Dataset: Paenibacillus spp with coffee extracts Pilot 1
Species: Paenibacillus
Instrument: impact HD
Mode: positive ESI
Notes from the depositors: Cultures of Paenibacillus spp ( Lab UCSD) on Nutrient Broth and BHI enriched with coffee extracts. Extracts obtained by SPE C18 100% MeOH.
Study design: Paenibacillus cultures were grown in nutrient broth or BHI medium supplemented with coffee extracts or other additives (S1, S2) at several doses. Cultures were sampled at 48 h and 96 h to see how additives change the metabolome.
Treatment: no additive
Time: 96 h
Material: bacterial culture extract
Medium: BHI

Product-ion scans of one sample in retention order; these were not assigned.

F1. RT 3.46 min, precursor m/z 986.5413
(217.1118 19)
(244.1100 11)
(245.1086 16)
(263.1219 14)
(337.2119 38)
(341.1711 12)
(360.1805 19)
(365.2069 56)
(366.2128 14)
(480.2758 100)
(481.2792 29)
(482.2927 50)
(483.2964 12)
(609.3354 11)
(724.4037 27)
(725.4117 13)
(726.4180 17)
(986.5381 37)

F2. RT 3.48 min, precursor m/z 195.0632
(83.0190 8)
(98.0218 2)
(109.0028 5)
(110.0352 26)
(111.0189 3)
(123.0091 18)
(132.9270 3)
(138.0344 100)
(139.0382 5)
(154.0454 3)
(195.0635 25)

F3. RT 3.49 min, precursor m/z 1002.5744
(136.0440 5)
(213.1378 7)
(217.1120 9)
(229.1341 25)
(245.1091 8)
(286.1605 9)
(376.2145 6)
(383.2195 100)
(384.2224 22)
(399.1947 7)
(408.1830 6)
(530.2950 5)
(620.3433 7)
(627.3500 45)
(628.3533 18)
(790.4178 15)
(791.4231 8)
(1002.5725 25)

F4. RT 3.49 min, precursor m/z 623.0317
(269.9200 4)
(287.9320 5)
(289.9292 7)
(290.9115 6)
(331.9414 13)
(351.9484 7)
(373.9546 6)
(393.9619 23)
(413.9685 14)
(415.9639 14)
(455.9821 20)
(457.9784 6)
(475.9886 23)
(477.9846 38)
(540.0035 100)
(541.0057 10)
(558.0153 32)
(623.0317 90)

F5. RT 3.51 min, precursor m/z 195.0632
(70.0211 3)
(83.0191 7)
(109.0032 5)
(110.0353 31)
(123.0089 18)
(124.0772 2)
(138.0344 100)
(139.0381 6)
(154.0435 4)
(195.0631 26)

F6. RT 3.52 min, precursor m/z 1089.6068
(201.0998 8)
(229.1340 19)
(245.1094 7)
(286.1611 8)
(300.1769 21)
(383.2195 100)
(384.2232 21)
(399.1944 8)
(408.1848 5)
(463.2495 8)
(530.2938 6)
(560.3063 7)
(627.3505 54)
(628.3531 21)
(707.3768 13)
(790.4180 15)
(791.4214 8)
(1089.6055 32)

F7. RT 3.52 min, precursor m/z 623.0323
(269.9194 5)
(289.9279 9)
(290.9110 5)
(331.9420 12)
(351.9490 9)
(353.9439 5)
(373.9553 5)
(393.9615 25)
(413.9682 15)
(415.9653 14)
(455.9823 19)
(457.9761 6)
(475.9888 22)
(477.9842 39)
(540.0038 100)
(541.0067 10)
(558.0154 32)
(623.0322 88)

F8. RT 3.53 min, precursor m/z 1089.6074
(201.1004 10)
(229.1340 23)
(245.1091 6)
(286.1606 10)
(300.1772 20)
(383.2200 100)
(384.2233 22)
(399.1940 7)
(408.1841 6)
(463.2502 9)
(560.3067 6)
(627.3502 52)
(628.3530 21)
(707.3782 11)
(708.3792 6)
(790.4180 14)
(791.4200 6)
(1089.6053 29)

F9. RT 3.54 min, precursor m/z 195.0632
(83.0192 8)
(98.0217 2)
(109.0037 4)
(110.0353 28)
(123.0088 16)
(138.0346 100)
(139.0378 7)
(150.9375 2)
(154.0429 5)
(169.1063 2)
(195.0639 23)

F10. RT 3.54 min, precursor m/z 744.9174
(70.0207 12)
(169.1063 69)
(170.1100 8)
(197.1042 16)
(229.1337 100)
(230.1368 14)
(338.1226 43)
(339.1251 10)
(367.2238 6)
(409.1994 42)
(410.2025 9)
(437.1957 63)
(438.1984 16)
(550.2856 14)
(607.3081 7)
(624.8777 8)
(625.3787 8)
(686.4000 11)

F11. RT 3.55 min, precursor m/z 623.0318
(287.9318 6)
(289.9277 8)
(331.9408 14)
(351.9478 10)
(353.9438 5)
(373.9534 5)
(393.9611 25)
(395.9589 5)
(413.9680 15)
(415.9644 13)
(455.9818 20)
(457.9770 6)
(475.9884 22)
(477.9842 42)
(540.0033 100)
(541.0049 10)
(558.0144 32)
(623.0314 93)

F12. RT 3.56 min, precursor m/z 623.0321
(125.9572 5)
(289.9283 8)
(290.9117 6)
(331.9406 15)
(351.9489 7)
(353.9437 6)
(393.9626 27)
(413.9672 16)
(415.9653 14)
(455.9822 19)
(457.9765 7)
(475.9887 24)
(477.9841 38)
(478.9826 5)
(540.0036 100)
(541.0070 9)
(558.0146 33)
(623.0313 90)

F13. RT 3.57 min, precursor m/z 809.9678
(126.0214 3)
(169.1077 2)
(197.1038 4)
(200.1158 4)
(228.1117 4)
(229.1348 5)
(244.1098 3)
(245.0996 4)
(263.1214 31)
(264.1248 6)
(308.1812 2)
(360.1811 100)
(361.1832 22)
(362.1873 4)
(383.2208 3)
(409.2375 4)
(638.3518 5)
(639.3527 2)

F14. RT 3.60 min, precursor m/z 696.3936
(70.0215 6)
(86.0562 7)
(120.0464 8)
(200.1152 35)
(217.1111 7)
(228.1138 11)
(245.0946 100)
(246.0986 13)
(342.1694 17)
(427.2631 8)
(455.2588 18)
(472.2846 8)
(486.2656 6)
(555.3246 7)
(583.3232 35)
(584.3262 12)
(620.3421 6)
(638.3511 13)

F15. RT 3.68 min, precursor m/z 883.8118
(173.1017 39)
(198.0999 16)
(201.1002 12)
(226.0977 75)
(227.0822 30)
(340.1501 100)
(341.1517 18)
(344.1698 90)
(345.1725 20)
(425.2449 29)
(453.2397 79)
(454.2393 19)
(653.3612 26)
(816.7700 49)
(817.1050 71)
(817.4389 56)
(817.7739 31)
(818.1060 14)

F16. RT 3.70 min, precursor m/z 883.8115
(70.0214 15)
(173.1014 37)
(198.0996 16)
(226.0971 71)
(227.0826 25)
(245.0945 17)
(340.1495 94)
(341.1533 16)
(344.1694 100)
(345.1740 19)
(425.2437 29)
(453.2402 66)
(454.2386 23)
(653.3639 23)
(816.7698 33)
(817.1048 47)
(817.4385 34)
(817.7725 15)

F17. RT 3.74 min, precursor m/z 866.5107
(200.1155 3)
(217.1109 3)
(227.0818 3)
(228.1134 2)
(245.1070 4)
(342.1693 7)
(344.1695 9)
(376.2139 11)
(377.2167 3)
(409.2380 2)
(473.2709 100)
(474.2739 32)
(475.2754 5)
(537.3028 3)
(572.3419 6)
(583.3224 3)
(638.3513 6)
(653.3597 3)

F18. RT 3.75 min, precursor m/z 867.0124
(120.0462 4)
(200.1163 4)
(217.1118 5)
(245.1064 5)
(279.1570 4)
(308.1822 4)
(342.1691 7)
(344.1700 8)
(360.1819 3)
(376.2136 12)
(473.2705 100)
(474.2734 31)
(475.2773 6)
(572.3425 5)
(583.3259 4)
(638.3486 7)
(639.3511 3)
(865.4781 4)

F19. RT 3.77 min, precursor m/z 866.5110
(120.0472 4)
(169.1056 4)
(197.1043 4)
(200.1163 7)
(217.1124 4)
(227.0823 4)
(228.1139 4)
(245.1059 6)
(342.1690 7)
(344.1690 7)
(360.1801 4)
(376.2144 11)
(473.2711 100)
(474.2739 32)
(475.2745 5)
(572.3405 6)
(638.3518 7)
(653.3621 5)

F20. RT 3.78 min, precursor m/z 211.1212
(70.0204 25)
(72.0003 10)
(98.0221 20)
(115.0175 15)
(123.0215 100)
(124.0287 46)
(125.0358 25)
(138.0965 17)
(142.0343 12)
(143.0303 10)
(154.0443 32)
(166.0838 18)
(167.0904 78)
(168.0938 26)
(169.0479 18)
(183.0651 21)
(209.1413 20)
(211.1221 20)

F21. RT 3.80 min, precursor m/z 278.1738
(91.0146 47)
(105.0328 58)
(115.0189 15)
(117.0350 64)
(129.0366 24)
(155.0563 39)
(178.0515 33)
(179.0588 36)
(191.0607 100)
(192.0668 22)
(193.0761 16)
(203.0622 36)
(204.0694 35)
(205.0775 54)
(217.0792 14)
(218.0869 70)
(233.1119 64)
(278.1736 24)

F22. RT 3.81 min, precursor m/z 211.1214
(70.0206 33)
(98.0208 25)
(114.0564 17)
(117.0211 8)
(123.0210 100)
(124.0289 45)
(125.0361 17)
(138.0964 33)
(142.0330 9)
(143.0298 9)
(154.0437 44)
(166.0843 10)
(167.0898 72)
(168.0931 11)
(183.0650 12)
(183.1223 13)
(209.1426 10)
(211.1223 28)

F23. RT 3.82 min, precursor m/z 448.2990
(107.0487 34)
(110.0354 42)
(120.0464 24)
(133.0685 27)
(145.0701 37)
(147.0849 25)
(159.0883 82)
(161.1035 32)
(173.1054 41)
(175.0861 38)
(201.1395 26)
(211.1245 26)
(215.1561 38)
(319.2282 37)
(337.2396 78)
(338.2441 34)
(355.2515 100)
(404.2708 37)

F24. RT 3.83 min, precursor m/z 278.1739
(91.0145 48)
(105.0329 53)
(115.0186 14)
(117.0348 59)
(129.0370 21)
(155.0563 41)
(178.0514 31)
(179.0589 37)
(191.0607 100)
(192.0668 23)
(193.0754 17)
(203.0620 34)
(204.0693 34)
(205.0775 50)
(217.0795 12)
(218.0871 69)
(233.1117 58)
(278.1733 23)

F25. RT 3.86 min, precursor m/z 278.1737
(91.0145 53)
(105.0329 54)
(115.0190 15)
(117.0349 65)
(129.0366 22)
(155.0561 38)
(178.0515 31)
(179.0591 36)
(191.0605 100)
(192.0668 23)
(193.0755 16)
(203.0621 33)
(204.0692 33)
(205.0775 51)
(217.0787 13)
(218.0870 65)
(233.1117 55)
(278.1739 23)

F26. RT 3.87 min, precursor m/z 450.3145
(110.0355 31)
(135.0840 29)
(145.0708 29)
(147.0862 42)
(149.1031 30)
(158.0515 34)
(159.0882 40)
(161.1044 65)
(175.1219 42)
(177.1008 42)
(187.1229 29)
(201.1393 47)
(215.1568 42)
(321.2451 54)
(339.2564 100)
(340.2585 30)
(414.2901 88)
(415.2951 34)

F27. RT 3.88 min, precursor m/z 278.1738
(91.0146 50)
(105.0326 55)
(115.0190 13)
(117.0350 58)
(129.0368 22)
(155.0563 31)
(178.0515 26)
(179.0589 34)
(191.0611 100)
(192.0665 23)
(193.0761 14)
(203.0617 32)
(204.0695 30)
(205.0773 48)
(217.0785 11)
(218.0869 60)
(233.1122 55)
(278.1733 22)

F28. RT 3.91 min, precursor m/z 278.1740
(91.0145 50)
(98.9371 15)
(105.0326 52)
(115.0190 17)
(117.0353 52)
(129.0370 21)
(155.0564 38)
(178.0507 34)
(179.0592 44)
(191.0607 100)
(192.0678 25)
(203.0619 36)
(204.0694 34)
(205.0781 53)
(217.0782 12)
(218.0868 72)
(233.1120 63)
(278.1731 26)

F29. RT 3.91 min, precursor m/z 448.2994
(110.0336 16)
(131.0525 14)
(133.0696 15)
(145.0697 19)
(159.0882 44)
(161.1048 24)
(173.1059 27)
(177.1001 22)
(199.1233 20)
(211.1232 13)
(213.1422 20)
(319.2280 32)
(337.2406 100)
(338.2453 22)
(355.2519 79)
(356.2562 23)
(412.2760 31)
(430.2844 29)

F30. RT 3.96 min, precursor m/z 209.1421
(69.0004 3)
(81.0030 2)
(82.0111 16)
(125.0737 100)
(126.0764 4)
(149.0770 3)
(167.0902 11)
(209.1419 12)

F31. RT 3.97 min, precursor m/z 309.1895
(70.0203 8)
(74.8873 5)
(91.0138 4)
(98.9373 13)
(116.9526 5)
(121.0409 9)
(136.0449 5)
(151.0899 4)
(155.0515 6)
(159.0875 5)
(164.1025 6)
(165.1097 22)
(170.9285 5)
(207.1630 95)
(208.1668 17)
(248.9465 3)
(307.2631 7)
(309.1891 100)

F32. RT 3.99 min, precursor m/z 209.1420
(69.0001 3)
(70.0212 2)
(82.0110 16)
(124.0285 3)
(125.0736 100)
(126.0771 4)
(167.0900 13)
(179.0919 2)
(209.1415 14)

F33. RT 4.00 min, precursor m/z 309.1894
(70.0217 6)
(84.0377 8)
(103.0159 5)
(116.9508 8)
(121.0400 7)
(150.0849 5)
(151.0901 6)
(152.9137 9)
(155.0510 6)
(165.1119 18)
(193.0987 5)
(207.1638 52)
(208.1658 17)
(213.0306 6)
(307.1368 5)
(307.1737 24)
(307.2571 5)
(309.1877 100)

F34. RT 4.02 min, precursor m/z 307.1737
(70.0198 3)
(95.0470 3)
(105.0306 2)
(110.0351 2)
(116.9507 3)
(120.0472 3)
(121.0430 2)
(129.0651 2)
(149.0651 2)
(155.0521 3)
(164.1021 2)
(165.1090 3)
(183.1216 2)
(193.0957 3)
(207.1627 18)
(208.1645 4)
(305.1855 2)
(307.1736 100)

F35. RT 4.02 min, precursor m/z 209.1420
(68.9997 5)
(70.0213 10)
(82.0109 20)
(86.0556 5)
(98.0218 10)
(115.0185 5)
(123.0202 6)
(124.0302 8)
(125.0732 100)
(126.0760 6)
(138.0947 7)
(154.0440 10)
(167.0333 9)
(167.0902 37)
(169.0481 57)
(192.0435 7)
(193.0515 45)
(209.1413 21)

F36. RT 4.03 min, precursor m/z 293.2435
(136.0671 11)
(137.0743 3)
(150.0853 5)
(151.0931 44)
(152.0963 4)
(176.1173 2)
(178.1203 4)
(193.1453 100)
(194.1494 8)
(293.2428 13)

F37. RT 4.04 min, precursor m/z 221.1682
(79.0122 8)
(83.0431 9)
(91.0156 8)
(98.9367 28)
(116.9512 26)
(119.0499 8)
(121.0671 8)
(132.9821 8)
(135.0863 8)
(145.9471 20)
(147.0856 7)
(160.9731 30)
(190.9791 66)
(192.9772 9)
(207.0082 50)
(208.9886 100)
(209.9902 10)
(214.9613 10)

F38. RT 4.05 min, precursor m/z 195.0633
(69.0000 2)
(83.0193 8)
(98.0205 2)
(109.0031 5)
(110.0351 30)
(111.0202 2)
(123.0086 18)
(138.0344 100)
(139.0384 5)
(154.0418 3)
(195.0631 26)

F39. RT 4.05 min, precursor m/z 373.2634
(95.0480 16)
(109.0659 16)
(119.0500 17)
(121.0672 20)
(123.0452 21)
(131.0535 25)
(133.0691 30)
(135.0844 27)
(145.0694 38)
(147.0861 58)
(159.0891 82)
(161.1039 49)
(173.1055 37)
(175.1207 18)
(185.1060 18)
(199.1258 33)
(213.1428 22)
(355.2502 100)

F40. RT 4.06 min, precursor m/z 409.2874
(131.0531 14)
(133.0694 18)
(135.0836 24)
(145.0710 21)
(147.0864 40)
(149.1021 12)
(159.0880 56)
(161.1043 42)
(173.1049 21)
(185.1059 15)
(199.1253 14)
(213.1412 23)
(227.1569 13)
(254.1832 13)
(337.2395 21)
(355.2514 100)
(356.2550 25)
(373.2626 14)

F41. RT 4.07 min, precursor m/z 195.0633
(69.0005 2)
(70.0210 2)
(81.0031 2)
(83.0190 6)
(98.0215 2)
(109.0028 3)
(110.0350 28)
(111.0193 2)
(123.0087 16)
(124.0121 2)
(138.0344 100)
(139.0372 7)
(154.0438 3)
(195.0631 28)

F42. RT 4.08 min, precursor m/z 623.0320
(269.9181 5)
(289.9270 6)
(291.9243 4)
(331.9412 14)
(351.9482 9)
(353.9437 5)
(373.9546 4)
(393.9615 24)
(413.9692 15)
(415.9647 13)
(455.9814 20)
(457.9781 6)
(475.9880 24)
(477.9836 35)
(540.0034 100)
(541.0050 11)
(558.0153 33)
(623.0317 95)

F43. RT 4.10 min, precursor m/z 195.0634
(70.0208 3)
(83.0191 10)
(109.0026 6)
(110.0349 28)
(123.0090 21)
(138.0346 100)
(139.0370 6)
(154.0432 4)
(195.0624 27)

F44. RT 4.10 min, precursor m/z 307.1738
(64.9327 5)
(98.9363 12)
(103.0156 4)
(112.0513 5)
(120.0430 5)
(130.0326 4)
(143.0572 4)
(152.9129 8)
(170.9262 4)
(307.1733 100)

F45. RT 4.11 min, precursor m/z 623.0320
(269.9200 5)
(289.9274 7)
(290.9108 5)
(329.9469 5)
(331.9413 13)
(351.9490 9)
(353.9445 6)
(393.9615 23)
(413.9696 14)
(415.9639 16)
(455.9807 20)
(457.9771 7)
(475.9882 25)
(477.9830 40)
(540.0034 100)
(541.0055 10)
(558.0139 35)
(623.0313 93)

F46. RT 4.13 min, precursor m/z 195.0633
(69.0004 3)
(83.0190 12)
(98.0213 4)
(109.0030 7)
(110.0349 33)
(123.0085 21)
(132.9258 2)
(138.0345 100)
(139.0374 6)
(154.0452 5)
(195.0632 24)

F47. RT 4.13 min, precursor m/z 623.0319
(269.9203 5)
(289.9286 8)
(290.9106 6)
(291.9230 5)
(331.9420 15)
(351.9501 9)
(353.9443 5)
(393.9627 22)
(413.9683 16)
(415.9638 15)
(455.9818 19)
(457.9762 5)
(475.9883 21)
(477.9847 39)
(540.0036 100)
(541.0039 11)
(558.0153 34)
(623.0314 89)

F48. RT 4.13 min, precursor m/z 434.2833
(91.0142 3)
(118.0302 3)
(119.0377 15)
(120.0459 16)
(129.0698 2)
(166.0591 2)
(250.1966 5)
(268.2098 8)
(342.2684 3)
(352.2514 7)
(370.2638 58)
(371.2671 17)
(372.2689 3)
(388.2758 100)
(389.2782 25)
(390.2829 4)
(416.2719 7)
(434.2812 20)

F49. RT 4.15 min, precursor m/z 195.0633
(69.0001 3)
(70.0209 3)
(83.0187 10)
(98.0214 2)
(109.0035 5)
(110.0351 31)
(111.0200 3)
(123.0086 18)
(138.0343 100)
(139.0365 6)
(153.0360 2)
(154.0438 3)
(195.0626 24)

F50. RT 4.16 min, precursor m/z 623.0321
(269.9204 5)
(289.9280 8)
(331.9406 12)
(333.1893 8)
(351.9471 9)
(353.9439 6)
(393.9620 24)
(395.9584 4)
(413.9696 14)
(415.9637 14)
(455.9814 21)
(457.9791 6)
(475.9898 25)
(477.9842 39)
(540.0032 100)
(541.0048 11)
(558.0150 37)
(623.0319 97)

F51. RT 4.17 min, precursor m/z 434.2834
(105.0343 2)
(110.0347 4)
(119.0387 11)
(120.0460 18)
(130.0323 3)
(131.0164 3)
(158.0659 3)
(250.1967 5)
(268.2082 5)
(352.2506 7)
(360.2783 3)
(370.2630 51)
(371.2698 10)
(388.2758 100)
(389.2795 28)
(390.2813 3)
(416.2733 7)
(434.2820 16)

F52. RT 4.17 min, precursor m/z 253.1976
(69.0252 4)
(79.0119 5)
(81.0284 5)
(95.0463 18)
(98.9369 100)
(109.0647 6)
(110.0342 4)
(116.9506 41)
(121.0686 7)
(132.9279 5)
(133.0669 7)
(134.9660 25)
(147.0866 5)
(148.9431 6)
(148.9841 5)
(152.9794 8)
(176.9631 21)
(194.9742 17)

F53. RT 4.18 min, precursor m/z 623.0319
(269.9193 5)
(289.9278 7)
(290.9101 5)
(331.9415 13)
(351.9493 9)
(353.9449 5)
(373.9534 5)
(393.9612 25)
(413.9684 18)
(415.9646 14)
(455.9807 20)
(457.9788 6)
(475.9882 22)
(477.9847 38)
(540.0029 100)
(541.0056 10)
(558.0148 32)
(623.0311 91)

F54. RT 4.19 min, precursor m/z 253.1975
(81.0268 5)
(93.0314 6)
(95.0475 12)
(98.9375 100)
(105.0346 7)
(107.0500 5)
(109.0636 5)
(110.0355 8)
(116.9508 43)
(119.0491 4)
(134.9651 19)
(147.0856 4)
(148.9834 4)
(152.0815 5)
(152.9757 8)
(176.9615 22)
(194.9757 20)
(212.9871 5)

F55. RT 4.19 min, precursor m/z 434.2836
(84.0406 3)
(105.0334 3)
(118.0303 4)
(119.0377 19)
(120.0458 14)
(129.0691 3)
(130.0321 3)
(131.0520 3)
(158.0669 3)
(250.1965 3)
(268.2083 8)
(352.2524 6)
(370.2626 54)
(371.2673 14)
(388.2752 100)
(389.2796 33)
(416.2690 8)
(434.2838 14)

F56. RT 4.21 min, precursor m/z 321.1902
(98.9378 3)
(104.9541 5)
(110.0355 16)
(120.0463 5)
(156.0520 3)
(159.0612 3)
(175.0957 4)
(183.1238 3)
(231.1071 4)
(321.1893 100)

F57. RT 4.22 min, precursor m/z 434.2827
(105.0335 5)
(110.0381 5)
(119.0384 10)
(120.0464 24)
(166.0589 4)
(250.2004 4)
(268.2079 5)
(278.1911 4)
(303.1376 6)
(333.1906 5)
(352.2542 5)
(353.2574 4)
(370.2624 45)
(371.2653 15)
(388.2744 100)
(389.2766 23)
(416.2794 9)
(434.2817 17)

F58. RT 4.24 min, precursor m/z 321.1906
(70.0215 5)
(95.0227 5)
(110.0355 22)
(130.0389 5)
(203.0785 5)
(321.1901 100)

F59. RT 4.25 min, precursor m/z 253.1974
(81.0273 18)
(93.0295 8)
(95.0467 29)
(96.0066 9)
(98.9373 100)
(109.0644 28)
(110.0239 35)
(116.9513 60)
(134.9650 32)
(137.0645 11)
(152.0787 44)
(152.9774 9)
(153.0826 16)
(176.9637 14)
(192.1116 11)
(194.9741 16)
(212.9889 12)
(234.1654 24)

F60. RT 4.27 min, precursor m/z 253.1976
(81.0280 8)
(91.0146 6)
(95.0469 16)
(98.9375 100)
(110.0243 21)
(112.0512 7)
(116.9516 41)
(119.0503 6)
(123.0824 7)
(134.9640 18)
(149.0927 6)
(150.0952 7)
(152.0767 55)
(153.0865 7)
(176.9640 5)
(194.9737 24)
(195.0879 7)
(234.1655 12)

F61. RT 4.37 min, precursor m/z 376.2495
(125.0375 3)
(126.0218 3)
(191.0928 1)
(208.1215 5)
(209.1055 21)
(210.1078 3)
(218.1072 8)
(219.0912 3)
(274.1737 1)
(275.1589 13)
(276.1616 2)
(292.1868 31)
(293.1718 19)
(294.1741 2)
(302.1717 34)
(303.1741 6)
(358.2369 3)
(376.2493 100)

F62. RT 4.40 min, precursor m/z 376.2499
(125.0378 4)
(126.0217 4)
(191.0928 2)
(208.1222 6)
(209.1056 25)
(210.1082 2)
(218.1063 9)
(219.0924 3)
(274.1748 2)
(275.1587 15)
(276.1626 3)
(292.1869 33)
(293.1720 19)
(294.1746 3)
(302.1718 39)
(303.1757 6)
(358.2373 4)
(376.2497 100)

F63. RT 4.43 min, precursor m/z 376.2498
(125.0377 4)
(126.0214 5)
(191.0940 2)
(208.1214 7)
(209.1053 25)
(210.0914 2)
(210.1083 3)
(218.1066 12)
(219.0908 3)
(275.1590 16)
(276.1619 3)
(292.1864 36)
(293.1720 19)
(294.1751 2)
(302.1716 38)
(303.1769 6)
(358.2383 3)
(376.2496 100)

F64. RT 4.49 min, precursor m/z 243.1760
(67.0085 3)
(79.0123 4)
(81.0276 5)
(83.0462 5)
(91.0145 4)
(93.0309 4)
(95.0472 9)
(98.0228 4)
(98.9374 100)
(102.9300 7)
(109.0641 8)
(116.9513 38)
(120.0448 12)
(134.9655 20)
(152.9753 3)
(154.0432 12)
(157.9871 4)
(172.0845 3)

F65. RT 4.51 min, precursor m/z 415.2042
(91.0144 5)
(107.0491 9)
(117.0354 3)
(119.0507 100)
(120.0545 11)
(133.0316 2)
(135.0485 14)

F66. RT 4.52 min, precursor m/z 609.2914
(107.0488 5)
(119.0508 59)
(120.0538 6)
(129.0213 3)
(135.0482 22)
(136.0521 3)
(138.0351 6)
(195.0635 100)
(196.0643 9)
(281.1241 3)
(369.1822 2)
(415.2030 3)
(437.1886 4)
(438.1852 3)

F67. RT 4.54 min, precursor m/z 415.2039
(70.0213 3)
(91.0145 4)
(105.0334 2)
(107.0488 10)
(119.0507 100)
(120.0543 12)
(133.0328 4)
(135.0485 16)
(155.0521 5)
(297.1596 5)
(315.1703 5)

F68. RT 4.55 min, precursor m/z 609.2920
(107.0488 4)
(111.0083 3)
(119.0508 54)
(120.0551 8)
(129.0216 4)
(135.0475 23)
(136.0496 2)
(138.0336 7)
(147.0351 2)
(195.0632 100)
(196.0664 16)
(303.1763 3)
(315.1875 3)
(351.1757 5)
(369.1835 8)
(370.1838 2)
(415.2015 3)
(437.1905 8)

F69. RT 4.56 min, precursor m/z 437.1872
(84.0385 1)
(128.9209 1)
(142.0904 1)
(195.0628 6)
(216.9346 2)
(273.1285 1)
(279.1466 3)
(297.1584 14)
(298.1700 1)
(298.9385 2)
(299.1895 1)
(303.1058 2)
(315.1694 16)
(316.1781 2)
(317.1460 2)
(333.1796 2)
(357.1902 1)
(437.1866 100)

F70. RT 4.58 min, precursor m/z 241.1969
(69.0257 4)
(79.0129 5)
(81.0271 5)
(83.0438 7)
(93.0299 8)
(95.0472 9)
(97.0251 4)
(98.9366 100)
(107.0499 7)
(109.0659 12)
(116.9508 48)
(121.0675 10)
(134.9645 20)
(135.0840 13)
(139.9706 3)
(149.1006 3)
(152.9763 5)
(185.9671 3)

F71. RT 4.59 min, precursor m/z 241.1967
(67.0087 3)
(69.0258 4)
(81.0281 4)
(83.0440 4)
(93.0302 4)
(95.0491 3)
(97.0602 4)
(98.9373 100)
(107.0488 10)
(110.0374 3)
(111.0428 4)
(112.0545 3)
(116.9523 28)
(120.0460 5)
(121.0686 5)
(125.0640 4)
(134.9643 17)
(152.9769 3)

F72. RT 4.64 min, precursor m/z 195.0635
(70.0214 3)
(83.0191 8)
(107.0236 2)
(109.0033 5)
(110.0350 26)
(123.0088 18)
(132.9253 2)
(138.0346 100)
(139.0381 6)
(154.0428 3)
(195.0629 23)

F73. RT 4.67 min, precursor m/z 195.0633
(69.0000 3)
(70.0214 2)
(83.0191 9)
(98.0207 3)
(109.0038 6)
(110.0353 26)
(123.0091 21)
(138.0347 100)
(139.0372 6)
(151.0925 2)
(154.0428 4)
(195.0635 22)

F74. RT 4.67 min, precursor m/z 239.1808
(69.0300 3)
(71.9093 3)
(81.0277 8)
(91.0150 5)
(93.0297 4)
(95.0453 16)
(97.0622 4)
(98.9370 100)
(105.0351 4)
(109.0645 9)
(116.9512 42)
(133.0713 5)
(134.9644 25)
(139.9700 5)
(147.0860 7)
(152.9824 4)
(158.9702 3)
(194.9765 5)
